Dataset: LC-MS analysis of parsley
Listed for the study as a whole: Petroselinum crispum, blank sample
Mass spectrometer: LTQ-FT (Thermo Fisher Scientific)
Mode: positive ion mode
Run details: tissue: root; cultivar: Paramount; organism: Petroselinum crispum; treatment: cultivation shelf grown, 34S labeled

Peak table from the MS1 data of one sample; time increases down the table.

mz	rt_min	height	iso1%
583.257	72.19	2.7e4	23
432.239	72.24	7.1e4	21
409.163	72.24	2.9e4	16
418.223	72.28	7.7e4	19
795.337	72.28	1.8e4	36
489.228	72.28	1.6e4	22
387.173	72.32	1.9e4	26
271.188	72.46	5.7e4	9
407.254	72.54	6.8e4	18
423.250	72.54	2.4e4	18
327.272	72.63	1.7e4	-
532.227	72.83	1.8e4	36
253.079	72.93	5.7e4	28
750.200	72.96	1.9e4	-
614.736	72.96	1.7e4	-
254.082	72.96	1.6e4	-
962.239	73.00	2.2e4	-
581.528	73.00	2.2e4	-
519.210	73.00	2.0e4	30
526.146	73.00	2.0e4	27
552.452	73.00	2.0e4	-
690.557	73.00	1.9e4	-
562.949	73.00	1.9e4	-
251.886	73.00	1.6e4	-
967.411	73.00	1.6e4	-
480.396	73.00	1.6e4	-
643.216	73.04	6.3e4	37
505.153	73.04	4.2e4	26
650.176	73.04	4.2e4	76
532.123	73.04	3.0e4	86
649.943	73.04	1.9e4	-
251.887	73.04	1.8e4	-
251.884	73.04	1.8e4	-
605.088	73.04	1.7e4	42
254.086	73.07	3.7e4	-
517.716	73.07	2.2e4	-
964.818	73.07	2.2e4	-
843.092	73.10	2.0e4	-
526.158	73.10	1.7e4	-
552.464	73.10	1.7e4	-
253.079	73.13	7.0e4	3
655.300	73.16	7.0e4	38
613.833	73.16	2.3e4	-
939.320	73.20	2.0e4	59
476.277	73.38	1.6e4	27
552.254	73.46	1.1e5	-
648.311	73.46	6.3e4	24
651.437	73.46	3.3e4	29
826.430	73.46	2.5e4	40
327.271	73.49	1.7e4	-
380.206	73.57	4.6e4	14
254.089	73.61	7.2e4	-
359.233	73.66	5.5e4	14
844.422	73.66	3.3e4	41
566.234	73.66	2.2e4	17
612.276	73.70	3.5e4	16
327.272	73.74	2.1e4	15
634.297	73.79	4.1e4	20
364.195	73.83	3.5e4	20
364.195	73.91	4.7e4	15
772.438	73.96	1.7e4	34
366.184	73.96	1.7e4	19
387.181	74.00	2.4e4	13
939.325	74.04	4.9e4	46
389.244	74.04	2.4e4	18
341.251	74.26	2.2e4	15
345.218	74.26	2.0e4	14
553.275	74.35	2.3e4	22
956.352	74.48	2.6e4	46
476.278	74.61	3.9e4	16
739.442	74.65	1.2e5	39
717.460	74.65	7.5e4	35
755.416	74.65	6.6e4	36
381.216	74.65	3.9e4	15
342.207	74.65	2.2e4	15
341.251	74.65	2.1e4	-
464.264	74.65	1.8e4	21
300.196	74.65	1.6e4	14
397.190	74.69	4.2e4	14
713.261	74.69	2.3e4	34
521.287	74.74	2.1e4	19
398.217	74.78	1.6e4	16
584.245	74.89	2.6e4	22
452.278	74.89	1.7e4	17
566.254	74.93	4.4e4	19
650.224	74.97	5.1e4	24
633.198	74.97	3.3e4	22
700.344	74.97	2.9e4	27
371.186	75.00	3.2e4	17
383.150	75.00	1.7e4	18
233.045	75.00	1.6e4	13
449.208	75.04	1.7e4	26
603.187	75.08	2.2e4	36
489.210	75.11	5.2e4	20
505.184	75.11	4.4e4	18
955.433	75.11	1.7e4	47
492.613	75.15	3.6e4	43
615.141	75.15	3.2e4	61
750.199	75.15	2.0e4	65
607.156	75.15	1.9e4	72
